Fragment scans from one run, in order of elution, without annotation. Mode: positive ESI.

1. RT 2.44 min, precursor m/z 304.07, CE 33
masses = { 199.19,286.84 };
heights = { 174,999 };

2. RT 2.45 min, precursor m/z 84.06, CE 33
masses = { 83.09,83.92 };
heights = { 34,999 };

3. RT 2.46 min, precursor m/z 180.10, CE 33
masses = { 132.02,132.99,134.04,135.05,151.02,161.02,162.08,163.01 };
heights = { 111,545,533,106,174,69,193,999 };

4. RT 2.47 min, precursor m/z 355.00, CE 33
masses = { 193.11 };
heights = { 999 };

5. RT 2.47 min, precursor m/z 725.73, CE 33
masses = { 298.41,340.21,401.63,515.75,546.68,562.76,564.40,594.32,690.85,708.53 };
heights = { 158,271,239,243,175,201,390,577,170,999 };

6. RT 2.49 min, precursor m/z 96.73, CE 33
masses = { 68.98,96.93 };
heights = { 9,999 };

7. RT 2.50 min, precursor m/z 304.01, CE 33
masses = { 199.00,224.96,285.48,286.80 };
heights = { 202,49,49,999 };

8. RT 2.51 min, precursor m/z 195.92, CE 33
masses = { 163.11,163.86,178.09,181.74 };
heights = { 172,999,53,51 };

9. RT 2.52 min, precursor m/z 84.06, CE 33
masses = { 83.91 };
heights = { 999 };

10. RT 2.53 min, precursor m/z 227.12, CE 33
masses = { 113.92 };
heights = { 999 };

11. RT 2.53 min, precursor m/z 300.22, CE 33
masses = { 283.15 };
heights = { 999 };

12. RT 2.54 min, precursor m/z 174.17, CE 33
masses = { 156.06,157.15 };
heights = { 999,76 };

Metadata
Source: Nicotiana tabacum
Material: leaf
Strain: White Burley
Method: LC-MS positive ion mode, Thermo LTQ
Project: M-CMV infected Nicotiana tabacum
